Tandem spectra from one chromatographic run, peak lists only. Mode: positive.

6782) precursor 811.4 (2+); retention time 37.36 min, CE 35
308.3 3
538.4 3
665.7 3
666.5 14
672.0 2
680.2 47
680.8 16
722.8 14
723.4 5
727.7 2
728.4 3
736.8 100
737.4 32
788.3 16
789.0 8
793.6 9
794.6 2
801.9 2
994.5 3
995.4 3
1065.4 5
1066.4 8
1067.5 2
1164.6 8
1165.5 20
1166.5 5
1221.6 4
1222.6 8

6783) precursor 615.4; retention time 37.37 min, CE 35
195.3 3
207.3 4
221.1 14
233.1 4
235.2 4
249.3 3
275.3 3
287.3 4
301.2 3
309.3 3
311.2 3
359.2 4
363.2 5
364.2 3
375.3 4
389.4 6
407.3 3
413.2 4
417.4 4
429.2 5
505.4 13
509.3 6
523.4 100
541.3 4
557.4 9
561.4 3
579.4 9
597.3 60

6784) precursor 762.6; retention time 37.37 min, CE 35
229.2 10
291.2 11
302.8 9
325.1 5
479.4 32
480.4 6
497.3 76
505.6 21
506.3 60
510.5 6
544.2 6
548.1 77
553.5 100
589.9 90
600.8 21
621.6 51
673.7 40
698.5 7
701.7 5
715.2 33
717.9 17
719.6 47
726.4 16
746.1 49

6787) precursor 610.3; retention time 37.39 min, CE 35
174.2 2
195.1 19
196.3 5
224.2 3
236.2 8
237.2 4
333.3 2
337.2 3
349.2 2
365.3 10
366.3 13
368.3 10
369.2 8
397.2 74
398.2 91
435.4 3
436.2 11
437.1 13
448.2 86
449.3 100
560.3 2
577.2 9
578.2 33
592.2 5
593.3 3

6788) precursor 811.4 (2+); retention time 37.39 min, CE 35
666.2 10
666.9 6
680.2 36
680.8 11
681.5 3
722.7 13
723.6 3
727.9 4
736.9 100
737.9 3
788.4 18
793.6 8
802.1 3
994.4 2
995.5 3
1065.4 4
1066.5 6
1164.5 8
1165.5 15
1166.5 4
1221.7 3
1222.6 6

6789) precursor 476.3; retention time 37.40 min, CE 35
243.2 3
261.2 7
304.3 3
335.3 88
415.2 11
458.2 100

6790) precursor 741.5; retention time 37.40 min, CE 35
599.8 18
600.6 100

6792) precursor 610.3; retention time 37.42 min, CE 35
174.2 4
195.1 13
196.2 6
236.2 9
237.3 4
337.3 3
338.2 2
349.2 4
365.3 8
366.2 13
367.2 2
368.1 6
369.2 8
381.3 3
397.2 51
398.3 100
434.5 2
435.3 4
436.2 8
437.3 13
448.2 51
449.2 96
578.2 36
592.2 3
593.3 4

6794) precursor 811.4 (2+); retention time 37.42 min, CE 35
308.3 3
456.2 3
666.2 16
666.9 4
680.1 61
681.0 12
722.7 14
723.5 5
727.7 6
728.5 4
736.3 30
737.0 100
787.8 6
788.5 20
793.2 8
794.0 8
801.7 3
994.4 5
995.5 3
1065.4 6
1066.4 5
1067.5 2
1164.5 15
1165.5 17
1166.5 6
1221.6 7
1222.5 9

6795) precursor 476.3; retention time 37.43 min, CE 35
243.3 3
261.3 5
304.4 2
335.2 91
415.1 13
458.1 100

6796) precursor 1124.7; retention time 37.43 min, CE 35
995.5 7
1038.7 4
1066.0 17
1066.6 100
1096.7 3
1106.6 27

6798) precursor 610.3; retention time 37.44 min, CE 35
195.1 10
196.2 7
236.2 5
237.3 3
336.3 2
365.1 7
366.2 12
367.6 3
368.3 6
369.3 11
397.3 52
398.2 99
435.5 2
436.3 6
437.2 10
448.2 48
449.2 100
561.4 3
578.2 38
592.3 5
593.3 3

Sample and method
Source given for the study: Spinacia oleracea
Mass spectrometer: LTQ-FT (Thermo Fisher Scientific)
This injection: tissue: leaf; organism: Spinacia oleracea; cultivar: Nihon
Project: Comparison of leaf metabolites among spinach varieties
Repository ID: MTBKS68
